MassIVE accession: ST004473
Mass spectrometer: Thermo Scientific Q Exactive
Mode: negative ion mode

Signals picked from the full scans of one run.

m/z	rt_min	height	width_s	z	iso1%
243.062	7.20	1.1e6	11	1	13
130.957	7.20	8.2e5	197	-	-
118.970	7.20	7.2e5	23	-	-
214.072	7.20	6.8e5	7	-	-
192.959	7.20	6.8e5	39	-	-
273.067	7.20	5.4e5	7	-	-
171.103	7.20	4.7e5	64	-	-
229.072	7.20	3.8e5	12	-	-
113.024	7.20	2.7e5	62	-	-
136.052	7.20	2.7e5	30	-	-
184.927	7.20	2.6e5	6	-	-
293.015	7.20	2.3e5	7	-	-
176.002	7.20	2.3e5	7	-	-
285.171	7.20	2.1e5	13	-	-
243.160	7.20	1.1e6	18	-	-
258.055	7.20	1.1e6	11	1	10
134.047	7.20	9.9e5	19	-	-
119.947	7.20	8.1e5	43	-	-
294.032	7.20	7.7e5	9	-	-
85.029	7.20	7.6e5	18	-	-
309.043	7.20	6.5e5	6	-	-
261.055	7.20	6.3e5	7	1	14
215.056	7.20	6.2e5	9	-	-
366.142	7.20	5.7e5	6	-	-
173.009	7.20	5.0e5	15	-	-
247.082	7.20	3.8e5	10	-	-
243.082	7.20	2.8e5	25	-	-
217.072	7.20	2.8e5	15	-	-
257.103	7.20	2.7e5	16	-	-
243.088	7.20	2.6e5	17	-	-
327.993	7.20	2.6e5	7	-	-
227.202	7.20	2.6e5	150	-	-
287.965	7.20	2.2e5	6	-	-
221.034	7.21	1.1e6	12	-	-
257.176	7.21	6.8e5	10	1	17
187.061	7.21	5.8e5	18	-	-
234.048	7.21	4.2e5	10	-	-
135.895	7.21	3.4e5	18	-	-
111.009	7.21	3.0e5	20	-	-
148.040	7.21	2.5e5	17	-	-
136.892	7.21	9.1e5	24	-	-
99.009	7.21	9.0e5	24	-	-
97.029	7.21	8.4e5	6	-	-
273.171	7.21	6.3e5	11	-	-
182.930	7.21	5.0e5	6	-	-
259.155	7.21	4.3e5	18	1	16
157.087	7.21	3.8e5	28	-	-
118.041	7.21	3.2e5	33	-	-
228.009	7.21	3.1e5	14	-	-
203.056	7.21	2.6e5	12	-	-
194.046	7.21	2.6e5	11	-	-
218.034	7.21	2.5e5	12	-	-
191.858	7.21	2.1e5	8	-	-
263.097	7.21	2.1e5	14	-	-
98.967	7.22	1.6e6	24	-	-
226.012	7.22	9.5e5	12	-	-
173.004	7.22	4.9e5	15	-	-
296.029	7.22	3.3e5	8	-	-
195.007	7.22	2.5e5	6	-	-
121.944	7.22	2.5e5	48	-	-
105.989	7.22	1.7e6	62	-	-
87.045	7.22	4.0e5	111	-	-
189.861	7.22	2.8e5	9	-	-
151.040	7.22	2.7e5	27	-	-
268.997	7.22	2.4e5	11	-	-
175.001	7.22	2.1e5	12	-	-
183.061	7.23	4.3e5	24	-	-
125.900	7.23	3.7e5	5	-	-
192.030	7.23	2.5e5	11	-	-
303.083	7.23	2.3e5	11	-	-
174.017	7.23	2.3e5	18	-	-
225.017	7.23	2.1e5	7	-	-
209.949	7.24	8.3e5	10	1	14
303.233	7.25	4.0e5	58	1	25
135.045	7.25	2.6e5	80	-	-
389.291	7.25	1.3e6	106	-	-
246.056	7.25	4.6e5	23	-	-
279.233	7.25	4.6e5	41	-	-
284.268	7.26	8.4e5	63	-	-
116.072	7.27	1.1e6	116	-	-
253.032	7.27	2.8e5	15	-	-
102.018	7.27	2.2e5	12	-	-
74.025	7.28	3.6e5	23	-	-
145.016	7.28	2.4e5	5	-	-
132.012	7.29	1.4e6	17	-	-
632.301	7.29	3.0e5	18	1	43
329.085	7.30	1.1e6	13	1	12
141.070	7.30	3.2e5	15	-	-
195.030	7.31	9.7e5	17	-	-
236.005	7.31	3.1e5	86	-	-
114.936	7.31	2.3e5	50	-	-
145.016	7.32	2.3e5	6	-	-
146.008	7.32	2.2e5	15	-	-
326.111	7.32	1.4e6	16	-	-
112.986	7.32	9.2e5	106	-	-
254.016	7.33	1.4e6	103	1	8
101.026	7.33	2.3e5	8	-	-
179.038	7.37	7.3e5	21	-	-
417.323	7.37	5.0e5	121	-	-
90.028	7.37	3.7e5	22	-	-
140.965	7.38	3.1e5	6	-	-
390.295	7.38	2.9e5	105	-	-
91.031	7.39	2.8e5	15	-	-
127.001	7.40	4.7e5	41	-	-
193.014	7.42	2.3e5	15	-	-
125.900	7.42	3.9e5	14	-	-
106.041	7.44	2.2e5	4	-	-
104.043	7.45	6.2e5	17	-	-
185.043	7.46	2.3e5	13	-	-
141.070	7.48	3.6e5	4	-	-
125.900	7.52	3.8e5	30	-	-
141.072	7.53	2.8e5	2	-	-
140.963	7.53	3.8e5	4	-	-
141.070	7.55	3.9e5	2	-	-
229.145	7.56	2.9e5	35	-	-
140.964	7.58	3.9e5	6	-	-
218.001	7.62	2.7e5	4	-	-
236.971	7.63	2.9e5	44	-	-
141.071	7.63	3.7e5	4	-	-
255.083	7.64	3.6e5	23	-	-
74.025	7.64	3.4e5	4	-	-
300.107	7.64	2.3e5	12	-	-
256.077	7.65	1.4e6	23	1	10
234.976	7.65	7.0e5	47	-	-
223.020	7.65	4.8e5	41	-	-
437.214	7.65	4.2e5	9	-	-
120.038	7.66	4.2e5	107	-	-
111.020	7.66	3.4e5	59	-	-
146.082	7.66	3.0e5	17	-	-
106.041	7.66	3.4e5	2	-	-
142.020	7.68	1.3e6	87	-	-
218.001	7.69	2.6e5	5	-	-
299.006	7.69	2.4e5	36	-	-
201.026	7.70	5.3e5	45	-	-
151.026	7.71	7.8e5	12	1	7
155.010	7.71	2.3e5	24	-	-
74.025	7.74	3.5e5	3	-	-
141.070	7.78	3.8e5	10	-	-
140.963	7.80	3.9e5	6	-	-
152.996	7.80	3.0e5	13	-	-
106.041	7.81	4.1e5	1	-	-
160.062	7.82	6.2e5	16	-	-
74.025	7.82	4.2e5	12	-	-
130.051	7.83	5.4e5	47	1	10
215.129	7.84	4.9e5	28	1	14
141.071	7.84	3.3e5	4	-	-
106.041	7.85	6.7e5	2	-	-
140.964	7.86	3.4e5	4	-	-
349.081	7.86	2.8e5	16	-	-
175.061	7.89	2.3e5	28	-	-
141.071	7.92	2.9e5	5	-	-
140.963	7.93	2.8e5	2	-	-
141.071	7.96	2.7e5	2	-	-
201.113	7.97	1.1e6	21	1	11
231.124	7.97	3.9e5	14	-	-
140.963	7.97	2.4e5	5	-	-
243.087	7.97	2.2e5	16	-	-
199.098	7.98	2.8e5	16	-	-
319.095	7.98	2.2e5	11	-	-
221.067	7.98	2.1e5	11	-	-
217.108	7.99	6.5e5	12	1	12
257.067	7.99	3.4e5	10	1	14
125.900	7.99	2.3e5	1	-	-
132.982	7.99	2.1e5	18	-	-
245.103	7.99	2.1e5	13	-	-
203.056	7.99	8.4e5	12	-	-
360.072	7.99	8.1e5	9	1	14
201.041	7.99	6.5e5	10	-	-
101.061	7.99	4.9e5	104	-	-
146.046	7.99	4.9e5	13	-	-
187.073	7.99	4.6e5	9	-	-
229.108	7.99	2.8e5	10	-	-
213.077	7.99	2.6e5	13	-	-
187.098	8.00	9.2e5	11	1	11
99.045	8.00	5.4e5	12	-	-
229.072	8.00	4.1e5	10	1	11
213.041	8.00	3.1e5	10	-	-
155.035	8.00	3.0e5	10	-	-
227.056	8.00	2.8e5	10	-	-
243.124	8.00	2.5e5	14	-	-
221.046	8.00	2.2e5	14	-	-
231.088	8.00	4.2e5	10	1	11
201.077	8.00	3.6e5	12	-	-
127.077	8.00	3.5e5	13	-	-
322.069	8.00	3.3e5	9	-	-
259.074	8.00	3.3e5	8	-	-
157.014	8.00	3.2e5	9	-	-
259.082	8.00	2.8e5	12	-	-
295.050	8.00	2.6e5	11	-	-
259.119	8.00	2.5e5	14	-	-
189.041	8.00	2.5e5	11	-	-
99.006	8.01	1.4e6	52	-	-
215.056	8.01	3.6e5	10	1	10
217.072	8.01	3.1e5	9	-	-
197.082	8.01	2.8e5	11	-	-
125.900	8.01	2.5e5	2	-	-
199.969	8.02	3.0e5	10	-	-
116.929	8.04	5.7e5	13	-	-
136.892	8.04	1.5e6	15	-	-
216.099	8.04	6.1e5	7	-	-
135.895	8.04	6.0e5	15	-	-
125.900	8.04	2.5e5	10	-	-
235.954	8.04	2.4e5	42	-	-
194.906	8.04	2.2e5	11	-	-
159.066	8.05	1.7e6	8	-	-
106.041	8.06	3.7e5	2	-	-
132.900	8.07	2.7e5	14	-	-
115.076	8.09	6.0e5	111	-	-
73.029	8.09	8.4e5	91	-	-
95.980	8.09	2.2e5	44	-	-
76.970	8.10	2.3e5	47	-	-
172.958	8.11	2.9e5	51	-	-
106.041	8.15	3.9e5	3	-	-
156.001	8.16	4.2e5	115	-	-
74.025	8.17	2.6e5	7	-	-
144.103	8.20	4.9e5	21	-	-
164.004	8.21	2.5e5	4	-	-
164.138	8.22	3.1e5	2	-	-
141.070	8.22	2.4e5	4	-	-
176.984	8.22	2.6e5	34	-	-
125.900	8.23	2.3e5	3	-	-
141.070	8.25	2.5e5	7	-	-
164.137	8.27	3.1e5	2	-	-
140.963	8.27	2.5e5	4	-	-
74.025	8.31	2.7e5	5	-	-
86.000	8.31	9.9e5	101	-	-
164.138	8.31	7.6e5	1	-	-
164.003	8.31	5.1e5	4	-	-
164.005	8.34	8.9e5	4	-	-
140.964	8.34	2.6e5	3	-	-
106.041	8.36	7.5e5	2	-	-
83.025	8.36	3.5e5	35	-	-
164.006	8.36	8.3e5	3	-	-
138.020	8.38	6.7e5	25	-	-
94.030	8.40	5.3e5	21	-	-
140.963	8.40	2.6e5	7	-	-
74.025	8.40	2.3e5	5	-	-
182.010	8.42	1.0e6	18	-	-
164.004	8.42	1.3e6	2	-	-
164.153	8.42	4.7e5	2	-	-
106.041	8.43	3.0e5	2	-	-
537.665	8.43	2.3e5	15	2	62
119.017	8.44	1.1e6	37	-	-
285.086	8.44	7.8e5	22	-	-
164.151	8.46	5.2e5	3	-	-
299.071	8.47	3.3e5	21	1	14
225.065	8.47	3.2e5	19	-	-
203.177	8.47	2.8e5	3	-	-
141.072	8.47	2.4e5	9	-	-
164.139	8.47	1.6e6	10	-	-
199.170	8.47	3.1e5	152	-	-
219.175	8.47	2.6e5	47	-	-
202.989	8.48	3.6e5	11	-	-
142.066	8.49	2.1e5	18	-	-
126.905	8.49	6.7e5	81	-	-
163.993	8.50	4.5e5	2	-	-
103.040	8.50	4.2e5	7	-	-
125.900	8.50	4.0e5	17	-	-
74.025	8.50	2.6e5	7	-	-
119.017	8.50	1.1e6	3	-	-
106.041	8.50	4.9e5	1	-	-
164.005	8.51	1.7e6	5	-	-
239.059	8.51	2.8e5	20	-	-
163.990	8.52	7.0e5	6	-	-
368.162	8.53	5.8e5	14	1	25
158.061	8.53	5.0e5	26	-	-
204.080	8.53	2.2e5	19	-	-
119.017	8.53	1.2e6	3	-	-
164.153	8.53	6.6e5	4	1	10
248.054	8.53	3.4e5	25	-	-
117.019	8.54	8.6e5	4	-	-
261.041	8.54	4.8e5	19	-	-
114.936	8.54	2.4e5	50	-	-
322.061	8.54	2.1e5	23	-	-
125.900	8.54	5.1e5	7	-	-
525.665	8.54	3.6e5	17	-	-
116.051	8.55	8.2e5	20	-	-
222.030	8.55	5.8e5	25	-	-
351.133	8.55	4.1e5	17	1	22
260.060	8.56	8.7e5	23	-	-
134.895	8.57	7.7e5	9	-	-
390.144	8.57	2.8e5	15	-	-
128.035	8.57	6.7e5	2	-	-
130.136	8.57	6.6e5	3	-	-
204.064	8.57	6.4e5	28	-	-
329.151	8.57	4.6e5	17	1	21
445.092	8.57	4.4e5	14	1	27
148.048	8.57	4.2e5	22	-	-
340.034	8.58	8.4e5	23	-	-
202.990	8.58	3.2e5	6	-	-
140.963	8.58	2.7e5	3	-	-
200.048	8.59	5.0e5	23	-	-
106.041	8.59	3.3e5	1	-	-
249.049	8.59	2.4e5	26	-	-
130.040	8.60	1.1e6	3	-	-
87.009	8.60	8.0e5	8	-	-
342.029	8.60	3.3e5	23	-	-
166.078	8.61	6.4e5	22	-	-
130.134	8.61	1.3e6	3	-	-
126.905	8.61	6.4e5	6	-	-
73.029	8.61	5.8e5	2	-	-
74.024	8.61	2.1e5	3	-	-
119.017	8.62	1.3e6	5	-	-
166.076	8.62	5.8e5	23	-	-
247.078	8.62	3.5e5	26	-	-
129.092	8.62	2.7e5	252	-	-
163.992	8.62	6.9e5	7	-	-
130.146	8.62	4.9e5	4	-	-
164.140	8.63	1.4e6	3	-	-
179.038	8.63	1.1e6	98	-	-
165.069	8.63	6.8e5	24	-	-
128.036	8.64	6.4e5	8	-	-
140.963	8.64	2.6e5	5	-	-
73.029	8.64	5.7e5	5	-	-
143.108	8.65	4.4e5	266	-	-
157.123	8.66	5.9e5	341	-	-
120.035	8.66	2.1e5	113	-	-
136.863	8.67	2.4e5	27	-	-
105.989	8.68	7.5e5	2	-	-
116.973	8.68	5.5e5	86	-	-
98.967	8.68	4.6e5	2	-	-
119.947	8.68	4.2e5	2	-	-
115.040	8.68	8.6e5	9	-	-
295.167	8.69	2.8e5	21	-	-
105.989	8.69	7.5e5	2	-	-
125.900	8.69	4.9e5	7	-	-
164.138	8.70	1.6e6	10	-	-
119.017	8.70	1.4e6	4	-	-
126.905	8.70	6.4e5	5	-	-
119.947	8.70	4.6e5	2	-	-
141.070	8.70	2.8e5	4	-	-
130.030	8.70	9.2e5	7	-	-
74.025	8.70	2.4e5	4	-	-
317.148	8.71	4.6e5	20	-	-
119.947	8.73	5.0e5	2	-	-
119.017	8.73	1.3e6	2	-	-
73.029	8.73	5.6e5	3	-	-
164.006	8.74	1.1e6	5	1	11
126.905	8.74	6.0e5	1	-	-
87.009	8.74	8.1e5	54	-	-
125.900	8.74	4.3e5	3	-	-
130.144	8.76	1.2e6	10	-	-
411.107	8.76	3.3e5	22	-	-
119.017	8.76	1.3e6	1	-	-
119.947	8.76	5.1e5	4	-	-
141.070	8.76	2.8e5	2	-	-
164.003	8.77	8.9e5	6	-	-
73.029	8.77	5.8e5	5	-	-
103.040	8.78	4.7e5	12	-	-
130.042	8.81	8.4e5	4	-	-
74.025	8.81	2.2e5	3	-	-
126.905	8.82	6.0e5	1	-	-
101.024	8.82	5.0e5	9	-	-
119.947	8.83	4.8e5	2	-	-
125.900	8.83	4.3e5	6	-	-
123.048	8.83	2.6e5	8	-	-
130.030	8.84	1.5e6	9	-	-
101.061	8.84	4.3e5	21	-	-
98.967	8.84	5.2e5	14	-	-
115.040	8.86	7.6e5	4	-	-
119.017	8.87	1.4e6	3	-	-
119.947	8.87	5.2e5	2	-	-
126.905	8.87	5.7e5	6	-	-
164.007	8.87	4.2e5	3	-	-
73.029	8.88	5.8e5	5	-	-
242.078	8.90	5.4e5	29	-	-
119.017	8.91	1.6e6	5	-	-
130.144	8.91	1.6e6	2	-	-
119.947	8.92	4.8e5	4	-	-
115.040	8.93	8.4e5	4	-	-
101.024	8.93	5.5e5	17	-	-
125.900	8.93	4.3e5	5	-	-
140.963	8.93	2.7e5	5	-	-
171.139	8.94	2.9e5	340	-	-
215.129	8.95	6.8e5	20	-	-
188.046	8.95	5.7e5	29	1	5
214.070	8.95	3.9e5	32	-	-
265.075	8.95	3.6e5	99	-	-
123.048	8.95	2.8e5	7	-	-
132.091	8.96	1.6e6	52	-	-
261.182	8.96	8.4e5	20	-	-
115.040	8.96	7.6e5	2	-	-
164.139	8.96	4.0e5	4	-	-
141.070	8.97	2.9e5	2	-	-
130.146	8.97	1.3e6	2	-	-
131.138	8.97	3.7e5	5	-	-
131.084	8.99	1.3e6	52	-	-
226.075	8.99	1.3e6	33	-	-
86.000	8.99	7.3e5	13	-	-
98.967	8.99	5.0e5	7	-	-
92.928	8.99	3.7e5	19	-	-
131.139	8.99	3.1e5	2	-	-
164.006	8.99	3.0e5	2	-	-
131.044	8.99	2.9e5	2	-	-
283.164	9.00	1.3e6	24	-	-
119.947	9.00	5.4e5	10	-	-
173.004	9.00	2.7e5	44	-	-
379.118	9.00	2.5e5	16	-	-
293.176	9.00	2.5e5	63	-	-
170.080	9.00	8.5e5	49	-	-
